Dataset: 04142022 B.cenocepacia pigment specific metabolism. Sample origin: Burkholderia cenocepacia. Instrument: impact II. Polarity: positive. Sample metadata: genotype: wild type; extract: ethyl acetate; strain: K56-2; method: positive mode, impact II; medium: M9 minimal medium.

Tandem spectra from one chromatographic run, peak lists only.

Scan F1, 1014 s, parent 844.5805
```
127.111; 19
212.201; 202
213.205; 34
222.132; 17
272.180; 30
290.191; 39
316.181; 956
317.185; 130
318.187; 12
334.192; 407
335.194; 62
360.181; 26
385.239; 54
403.250; 88
404.254; 18
571.375; 999
572.378; 277
573.379; 41
```

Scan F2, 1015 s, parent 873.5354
```
212.201; 123
213.203; 40
260.083; 42
283.124; 55
284.129; 60
285.140; 48
296.118; 68
297.126; 85
299.141; 75
329.116; 56
345.134; 39
346.143; 37
355.203; 57
372.206; 45
373.212; 65
427.261; 65
484.271; 68
485.274; 80
492.327; 41
510.333; 51
540.331; 108
596.333; 83
597.337; 281
598.336; 201
599.337; 49
600.329; 999
601.332; 306
602.331; 65
```

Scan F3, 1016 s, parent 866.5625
```
212.200; 86
234.182; 37
283.121; 90
326.176; 102
327.180; 21
338.162; 22
356.174; 374
357.176; 50
406.263; 24
425.232; 119
426.236; 22
443.243; 102
444.244; 23
466.261; 25
484.271; 20
520.307; 31
538.317; 36
593.357; 34
594.344; 21
596.336; 104
597.337; 21
611.370; 128
612.373; 41
680.425; 188
681.429; 65
793.509; 59
794.513; 26
866.561; 999
```

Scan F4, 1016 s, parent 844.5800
```
212.201; 223
213.205; 28
222.127; 16
254.170; 13
272.180; 31
290.191; 40
316.181; 948
317.184; 137
318.187; 14
334.192; 402
335.195; 57
360.182; 25
385.238; 52
403.250; 92
404.253; 16
571.375; 999
572.378; 297
573.380; 40
```

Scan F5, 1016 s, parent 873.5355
```
212.201; 119
260.082; 42
283.123; 58
284.132; 47
296.119; 68
297.126; 108
299.141; 84
329.116; 61
337.189; 37
355.203; 58
373.213; 51
413.219; 45
424.273; 37
427.261; 70
484.271; 56
485.277; 54
492.325; 45
510.337; 49
540.336; 106
541.335; 40
570.331; 57
596.334; 83
597.336; 272
598.334; 189
599.338; 44
600.328; 999
601.331; 311
602.338; 57
```

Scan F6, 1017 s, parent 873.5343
```
212.200; 119
283.122; 67
284.131; 50
285.139; 45
296.118; 56
297.126; 94
299.141; 81
329.117; 51
345.134; 44
355.201; 49
373.212; 55
407.265; 44
413.220; 74
425.247; 48
427.261; 61
467.263; 40
469.252; 48
484.270; 56
485.277; 46
510.335; 45
540.333; 115
570.331; 50
596.335; 72
597.337; 221
598.337; 149
600.328; 999
601.330; 299
602.335; 56
```

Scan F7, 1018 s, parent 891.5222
```
92.047; 78
178.119; 134
179.126; 78
212.201; 124
232.167; 81
234.182; 527
235.187; 103
248.163; 103
250.178; 332
254.046; 72
256.061; 78
265.188; 324
266.193; 78
294.179; 82
335.119; 177
336.113; 194
337.118; 213
338.125; 177
352.127; 72
354.127; 71
355.128; 82
368.124; 124
369.132; 87
379.116; 161
540.333; 140
600.328; 790
601.331; 293
891.522; 999
```

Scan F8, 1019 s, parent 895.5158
```
178.120; 87
198.991; 61
232.166; 70
234.183; 141
236.035; 64
237.042; 69
238.049; 81
248.162; 102
250.178; 150
254.045; 71
256.061; 107
265.188; 185
294.179; 89
322.108; 60
324.124; 63
336.111; 290
337.118; 267
338.126; 207
351.122; 71
352.129; 62
354.121; 76
355.129; 88
366.109; 77
368.124; 135
369.131; 88
623.319; 72
893.521; 92
895.515; 999
```

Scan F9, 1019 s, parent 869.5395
```
212.201; 262
283.122; 67
336.186; 133
354.198; 92
356.174; 132
372.208; 145
406.264; 188
407.265; 50
424.275; 112
436.263; 98
438.256; 64
443.242; 48
454.273; 108
466.261; 181
467.262; 51
468.254; 59
484.271; 244
485.275; 86
566.336; 56
596.334; 999
597.336; 392
598.334; 158
600.329; 240
601.331; 79
680.424; 51
866.561; 325
867.564; 312
869.544; 94
```

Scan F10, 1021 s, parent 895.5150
```
178.120; 66
198.990; 50
232.168; 66
234.183; 132
236.034; 50
237.042; 50
238.049; 54
248.163; 80
250.178; 114
254.045; 63
256.060; 94
265.188; 131
294.179; 54
322.108; 47
324.123; 47
336.111; 184
337.118; 186
338.126; 175
351.121; 46
352.129; 44
354.122; 53
355.128; 62
366.109; 54
368.125; 107
369.131; 69
623.318; 71
893.521; 74
895.516; 999
```

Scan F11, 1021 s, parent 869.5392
```
212.201; 257
283.122; 47
336.186; 147
354.196; 102
356.175; 53
372.209; 150
373.213; 51
406.266; 198
407.266; 59
424.275; 132
436.262; 111
438.255; 85
454.272; 104
466.259; 154
467.264; 80
468.255; 60
484.272; 268
485.275; 101
566.338; 65
594.339; 53
596.334; 999
597.336; 429
598.337; 162
600.329; 233
601.331; 84
866.562; 145
867.566; 133
869.539; 107
```

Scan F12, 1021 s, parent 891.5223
```
178.121; 115
179.128; 64
212.200; 150
232.165; 73
234.183; 400
235.186; 69
250.178; 341
256.060; 62
265.188; 273
266.191; 76
294.178; 89
297.126; 68
334.116; 61
335.117; 152
336.113; 250
337.118; 149
338.125; 156
366.111; 64
368.122; 98
379.117; 136
413.221; 64
427.260; 85
540.334; 220
598.336; 61
600.329; 999
601.331; 384
602.333; 89
891.522; 968
```

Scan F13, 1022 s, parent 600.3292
```
127.111; 172
144.138; 109
194.190; 126
212.201; 248
216.068; 155
240.069; 107
242.072; 266
258.080; 131
260.082; 388
266.120; 104
267.127; 239
284.131; 253
285.137; 314
296.119; 427
297.126; 513
298.130; 103
299.141; 285
329.116; 203
355.205; 182
359.200; 207
373.215; 336
427.262; 159
429.278; 111
540.333; 906
541.336; 295
570.331; 999
571.334; 339
600.329; 916
```

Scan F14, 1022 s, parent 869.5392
```
212.201; 303
311.142; 38
336.187; 146
337.189; 42
354.198; 120
372.207; 155
373.209; 46
406.265; 187
407.265; 66
424.275; 129
436.262; 115
438.256; 97
454.273; 85
466.261; 166
467.263; 49
468.254; 72
484.272; 244
485.273; 90
566.336; 72
594.339; 53
596.334; 999
597.336; 390
598.335; 157
600.330; 147
601.329; 46
866.562; 89
867.563; 75
869.539; 111
```

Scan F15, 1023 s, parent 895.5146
```
178.120; 51
198.990; 44
232.167; 46
234.184; 94
237.043; 38
238.050; 40
248.162; 61
250.177; 96
254.045; 54
256.061; 75
265.189; 100
294.179; 56
324.122; 39
336.112; 158
337.118; 148
338.126; 112
351.121; 39
352.130; 37
354.122; 49
355.131; 43
366.109; 44
368.125; 89
369.131; 60
385.127; 39
623.320; 60
892.522; 75
893.523; 111
895.515; 999
```

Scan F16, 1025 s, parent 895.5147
```
178.120; 59
232.167; 44
234.184; 134
237.044; 38
238.049; 41
248.164; 61
250.178; 105
254.046; 68
255.053; 30
256.061; 85
265.189; 120
294.179; 44
322.109; 31
324.122; 41
336.112; 146
337.118; 148
338.125; 128
351.122; 32
354.121; 49
355.129; 47
366.110; 50
368.124; 71
369.133; 41
385.129; 29
623.321; 61
892.524; 109
893.524; 122
895.515; 999
```

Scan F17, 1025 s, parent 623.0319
```
125.991; 113
269.938; 124
289.943; 127
290.926; 120
291.938; 96
309.952; 106
324.226; 336
331.955; 295
333.952; 103
351.961; 212
373.964; 138
393.970; 430
413.977; 315
415.973; 199
455.986; 374
475.995; 308
477.990; 556
540.006; 906
558.017; 334
623.031; 999
```

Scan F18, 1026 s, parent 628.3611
```
155.143; 105
172.004; 60
172.169; 61
234.080; 74
240.232; 111
242.071; 80
260.083; 148
284.129; 89
285.139; 95
288.113; 87
295.158; 80
296.119; 170
297.125; 158
299.141; 110
312.163; 75
313.170; 85
324.151; 74
325.156; 178
327.173; 86
357.145; 66
383.237; 90
387.234; 115
401.248; 169
568.365; 639
569.365; 219
598.362; 803
599.365; 291
628.360; 999
```

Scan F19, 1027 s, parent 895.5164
```
232.167; 54
234.183; 115
248.162; 46
250.177; 115
256.061; 94
265.188; 113
336.111; 138
337.119; 122
338.125; 110
368.123; 72
369.132; 59
892.523; 137
893.523; 144
895.516; 999
```

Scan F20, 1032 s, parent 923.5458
```
178.120; 64
198.990; 34
234.181; 59
248.161; 50
250.178; 67
254.046; 43
256.059; 41
265.188; 72
293.221; 48
336.111; 93
337.119; 115
338.127; 90
354.121; 37
355.128; 43
364.142; 55
365.148; 51
366.110; 46
368.124; 58
651.350; 49
921.536; 157
923.546; 999
```

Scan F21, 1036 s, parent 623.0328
```
125.991; 76
269.937; 109
274.931; 62
287.947; 84
289.944; 144
290.928; 89
291.940; 98
309.951; 76
311.947; 75
329.957; 73
331.953; 251
333.949; 80
351.960; 170
352.944; 65
353.956; 105
373.965; 73
393.971; 482
395.967; 88
413.977; 302
415.973; 242
455.988; 291
457.985; 96
475.994; 350
477.990; 447
540.006; 919
541.012; 103
558.017; 319
623.032; 999
```

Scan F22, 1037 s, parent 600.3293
```
127.112; 169
144.138; 93
212.201; 248
216.067; 107
234.080; 118
240.069; 89
242.072; 156
258.081; 104
260.082; 320
267.126; 125
272.246; 209
284.130; 204
285.138; 221
296.119; 315
297.125; 381
299.141; 244
315.139; 85
329.117; 162
355.204; 98
359.199; 138
373.216; 264
427.263; 105
483.264; 91
540.334; 935
541.337; 264
570.330; 991
571.335; 308
600.329; 999
```

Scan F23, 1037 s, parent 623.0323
```
125.991; 93
269.938; 131
274.934; 62
287.948; 74
289.944; 177
290.927; 106
291.939; 113
309.953; 71
311.948; 87
329.959; 87
331.954; 261
333.950; 72
351.961; 196
352.943; 68
353.956; 105
373.965; 92
393.971; 441
395.967; 68
413.977; 276
415.973; 213
455.987; 269
457.984; 101
475.993; 346
477.990; 506
540.006; 845
541.010; 120
558.017; 315
623.031; 999
```

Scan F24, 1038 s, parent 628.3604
```
240.232; 113
242.073; 109
258.080; 70
260.083; 160
267.127; 86
284.130; 88
285.138; 123
288.113; 108
295.158; 77
296.119; 178
297.125; 182
299.141; 83
313.169; 103
324.151; 126
325.157; 176
327.173; 99
329.116; 88
357.147; 74
383.235; 90
387.231; 104
401.247; 192
455.295; 95
457.308; 75
568.364; 631
569.367; 246
598.362; 797
599.364; 317
628.360; 999
```

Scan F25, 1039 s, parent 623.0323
```
125.991; 119
269.937; 95
274.932; 71
287.947; 77
289.944; 155
290.927; 104
291.939; 83
292.923; 63
311.948; 76
329.958; 75
331.954; 271
333.949; 73
351.960; 151
352.944; 62
353.956; 82
373.964; 75
393.971; 402
395.968; 70
413.978; 271
415.973; 195
455.987; 270
457.984; 69
475.994; 305
477.990; 398
540.006; 807
541.009; 102
558.017; 271
623.031; 999
```

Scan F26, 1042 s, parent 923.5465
```
178.119; 30
198.992; 46
232.168; 35
234.183; 74
248.165; 52
250.176; 70
256.061; 52
260.198; 33
262.215; 32
265.188; 69
322.108; 39
336.112; 98
337.118; 110
338.126; 91
364.144; 50
365.150; 38
366.108; 33
368.123; 55
369.131; 52
651.348; 34
921.538; 162
923.545; 999
```

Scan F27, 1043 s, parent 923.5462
```
178.120; 40
232.167; 51
234.185; 66
248.162; 40
250.177; 96
254.045; 40
256.061; 77
265.189; 85
284.094; 41
294.181; 50
336.111; 109
337.118; 100
338.127; 113
355.127; 39
364.142; 72
366.111; 54
368.125; 69
369.130; 47
921.538; 182
923.548; 999
```

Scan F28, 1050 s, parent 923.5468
```
232.167; 51
234.182; 70
250.178; 61
256.062; 56
265.187; 74
336.111; 132
337.119; 132
338.124; 106
369.129; 50
921.537; 185
923.545; 999
```

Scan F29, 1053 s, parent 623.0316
```
125.991; 94
269.936; 128
274.932; 86
287.947; 62
289.943; 140
290.929; 92
291.939; 83
324.227; 200
331.955; 202
351.962; 179
353.954; 99
393.971; 365
413.978; 249
415.973; 211
455.989; 185
457.984; 85
475.995; 294
477.991; 360
540.007; 704
541.010; 87
558.017; 237
623.032; 999
```

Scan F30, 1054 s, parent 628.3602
```
212.202; 71
216.068; 74
240.232; 111
242.073; 92
260.084; 138
270.104; 79
284.132; 75
285.139; 120
295.157; 76
296.118; 173
297.125; 164
299.140; 108
312.163; 72
313.169; 89
324.151; 118
325.156; 160
327.174; 106
329.116; 102
357.148; 82
383.233; 108
387.231; 130
401.248; 187
455.294; 92
568.365; 603
569.366; 194
598.361; 821
599.365; 296
628.360; 999
```

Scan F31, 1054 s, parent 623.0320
```
125.992; 143
247.933; 102
251.175; 116
269.937; 137
287.946; 123
289.943; 159
290.928; 109
311.946; 101
324.226; 209
331.954; 342
351.961; 217
373.967; 91
393.969; 430
395.965; 92
413.978; 285
415.974; 229
455.989; 331
457.985; 116
475.995; 341
477.990; 455
540.007; 998
541.013; 112
558.015; 354
623.032; 999
```

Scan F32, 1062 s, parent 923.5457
```
178.120; 44
198.990; 43
232.167; 35
234.183; 61
237.042; 36
248.162; 52
250.178; 79
254.045; 41
256.060; 67
265.188; 87
276.191; 42
284.091; 35
294.179; 33
324.123; 41
336.112; 135
337.118; 129
338.126; 110
354.123; 40
355.130; 48
364.143; 43
365.149; 45
366.109; 41
366.155; 37
368.125; 68
369.129; 40
385.126; 31
921.534; 288
923.545; 999
```

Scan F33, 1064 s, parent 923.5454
```
92.046; 32
178.120; 35
198.991; 49
232.167; 35
234.184; 41
238.051; 42
248.161; 79
250.179; 70
256.061; 66
262.213; 28
265.190; 87
278.184; 29
282.076; 35
293.218; 39
294.179; 38
322.107; 32
336.111; 108
337.119; 117
338.128; 95
352.132; 43
354.119; 56
364.145; 58
366.157; 52
368.123; 61
369.131; 52
651.349; 39
921.536; 224
923.546; 999
```

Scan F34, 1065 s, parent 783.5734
```
189.016; 13
281.173; 23
301.141; 64
302.146; 13
393.298; 999
394.301; 220
395.304; 26
413.266; 485
414.270; 114
415.271; 13
```

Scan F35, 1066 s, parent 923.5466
```
198.991; 48
232.167; 36
234.182; 55
248.163; 63
250.178; 88
256.060; 54
265.189; 78
336.111; 113
337.117; 117
338.125; 82
354.120; 43
355.129; 65
366.156; 55
368.124; 58
921.537; 123
923.545; 999
```

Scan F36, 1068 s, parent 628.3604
```
155.144; 82
212.201; 78
240.234; 100
242.073; 118
260.082; 144
270.105; 73
284.130; 91
285.137; 127
288.115; 81
295.155; 87
296.118; 159
297.126; 188
299.142; 112
313.169; 92
324.150; 139
325.156; 146
327.172; 115
329.117; 86
357.148; 88
383.236; 96
387.231; 115
401.248; 194
455.294; 84
568.365; 710
569.369; 200
598.362; 832
599.366; 287
628.361; 999
```

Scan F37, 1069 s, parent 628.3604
```
240.232; 129
242.073; 114
258.081; 74
260.083; 149
267.127; 80
270.103; 67
284.132; 86
285.138; 131
288.114; 103
295.158; 84
296.120; 166
297.125; 185
299.142; 122
313.169; 84
324.150; 103
325.156; 205
327.172; 88
329.118; 108
357.147; 101
383.233; 105
387.231; 148
401.247; 214
455.295; 90
568.364; 734
569.367; 233
598.361; 868
599.365; 312
628.359; 999
```

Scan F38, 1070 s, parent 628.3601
```
155.143; 73
212.200; 83
240.232; 100
242.072; 82
260.082; 142
267.128; 73
284.131; 105
285.139; 98
288.113; 96
295.158; 77
296.118; 138
297.126; 166
299.142; 116
313.168; 105
324.148; 102
325.157; 154
327.171; 101
329.117; 72
357.148; 86
383.234; 90
387.230; 136
401.246; 238
455.292; 84
568.364; 676
569.366; 219
598.362; 854
599.365; 300
628.360; 999
```

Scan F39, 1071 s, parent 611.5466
```
73.052; 50
86.060; 75
86.095; 18
88.075; 30
100.075; 46
114.091; 64
128.108; 25
156.138; 38
157.146; 381
158.149; 43
189.137; 45
201.159; 36
212.201; 20
214.180; 28
227.212; 152
228.215; 20
244.214; 999
245.218; 131
274.212; 49
338.341; 12
```

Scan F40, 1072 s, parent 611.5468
```
73.052; 42
86.060; 68
86.095; 17
88.075; 22
100.075; 42
101.106; 12
114.091; 56
127.112; 27
128.107; 23
156.138; 30
157.146; 414
158.150; 31
189.136; 40
201.161; 34
212.202; 19
214.179; 30
227.212; 156
228.216; 28
244.214; 999
245.218; 130
274.212; 62
```

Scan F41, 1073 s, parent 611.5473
```
73.052; 57
84.081; 15
86.060; 99
86.096; 15
88.075; 28
100.075; 40
101.106; 13
114.091; 66
127.112; 20
128.108; 39
156.138; 38
157.146; 413
158.150; 38
189.136; 43
201.161; 32
212.201; 19
214.181; 36
227.212; 171
228.215; 21
244.215; 999
245.218; 142
274.213; 68
312.326; 16
```

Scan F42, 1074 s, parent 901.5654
```
212.202; 34
240.232; 35
260.084; 39
283.123; 66
285.137; 40
296.117; 70
297.126; 106
298.132; 35
299.140; 64
329.119; 35
345.135; 51
367.199; 42
413.220; 62
455.292; 58
510.336; 32
538.365; 46
540.333; 76
568.366; 85
597.336; 34
598.341; 62
600.329; 536
601.331; 170
625.370; 46
626.365; 81
628.360; 999
629.363; 320
630.367; 55
```

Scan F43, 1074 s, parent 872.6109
```
212.201; 204
240.232; 93
290.193; 35
316.181; 836
317.184; 97
334.192; 434
335.194; 66
344.213; 368
345.215; 50
360.183; 38
362.224; 199
385.238; 44
403.250; 89
431.282; 56
571.375; 508
572.379; 118
599.406; 999
600.409; 300
601.415; 61
```

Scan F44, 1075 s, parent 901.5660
```
212.201; 68
260.083; 39
283.123; 61
284.130; 55
285.139; 37
296.118; 67
297.126; 87
298.130; 40
299.142; 70
325.157; 61
329.118; 49
345.137; 39
367.199; 39
413.223; 63
453.277; 36
455.293; 70
512.300; 37
538.366; 53
540.334; 73
568.363; 94
598.359; 76
600.328; 491
601.331; 175
625.367; 41
626.366; 85
628.359; 999
629.363; 346
630.365; 60
```

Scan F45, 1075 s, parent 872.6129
```
212.201; 170
240.232; 88
290.191; 47
316.181; 847
317.184; 122
334.192; 438
335.195; 83
344.212; 299
345.215; 58
362.222; 201
385.238; 43
403.248; 70
431.280; 70
571.374; 470
572.378; 154
599.406; 999
600.409; 289
601.409; 52
```

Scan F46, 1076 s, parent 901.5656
```
212.201; 60
260.082; 47
283.123; 62
284.130; 46
285.138; 42
296.120; 51
297.125; 100
299.141; 73
325.157; 52
329.117; 47
345.135; 58
413.221; 71
427.263; 39
441.255; 52
453.277; 47
455.293; 71
512.302; 38
520.357; 38
538.367; 48
540.334; 87
568.365; 102
598.337; 54
600.329; 499
601.331; 185
626.366; 71
628.359; 999
629.361; 333
630.363; 56
```

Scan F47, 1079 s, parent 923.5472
```
178.120; 46
198.991; 47
232.168; 49
234.184; 74
248.163; 67
250.178; 102
254.044; 43
256.061; 66
265.189; 87
278.210; 54
294.179; 57
322.108; 41
324.123; 42
336.112; 149
337.118; 165
338.126; 145
351.123; 41
354.121; 53
355.129; 57
364.143; 73
365.149; 76
366.109; 44
366.157; 51
368.125; 87
369.131; 47
385.127; 41
921.555; 61
923.547; 999
```

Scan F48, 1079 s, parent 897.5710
```
212.201; 331
240.233; 164
364.218; 125
372.207; 80
382.227; 80
400.239; 155
406.265; 84
434.296; 200
452.308; 97
464.294; 88
466.284; 129
482.304; 110
484.273; 147
494.291; 194
512.301; 235
513.305; 103
596.333; 530
597.336; 232
598.333; 94
600.328; 189
624.365; 999
625.368; 406
626.365; 170
628.360; 439
629.362; 122
894.591; 133
895.594; 97
897.568; 172
```

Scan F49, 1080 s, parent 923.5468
```
178.121; 48
198.990; 50
232.168; 40
234.184; 83
236.035; 45
248.162; 64
250.178; 103
256.061; 67
262.214; 40
265.189; 105
278.209; 59
293.221; 41
294.178; 49
324.124; 41
336.111; 183
337.118; 174
338.125; 116
354.122; 47
355.129; 55
364.142; 78
365.149; 72
366.157; 54
368.125; 80
369.132; 54
385.129; 42
396.156; 45
921.551; 67
923.545; 999
```

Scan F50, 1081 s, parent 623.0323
```
147.117; 155
215.143; 177
223.052; 999
224.055; 186
241.063; 170
269.939; 135
271.206; 243
279.115; 530
289.943; 178
297.127; 121
324.226; 136
331.954; 195
335.174; 138
351.961; 183
393.972; 426
413.976; 246
415.972; 130
453.123; 164
455.989; 246
475.993; 268
477.990; 374
509.186; 230
540.006; 761
558.017; 251
565.248; 299
566.251; 153
621.308; 899
623.031; 905
```

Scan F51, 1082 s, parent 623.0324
```
147.117; 87
215.144; 170
223.052; 915
224.055; 139
241.064; 102
269.937; 124
271.206; 114
279.115; 376
289.943; 107
324.223; 184
331.953; 187
333.949; 107
335.178; 114
351.960; 172
393.971; 332
413.978; 176
415.974; 155
453.124; 111
455.987; 246
475.995; 282
477.990; 384
509.185; 166
540.007; 669
558.016; 273
565.250; 264
621.309; 481
623.031; 999
```
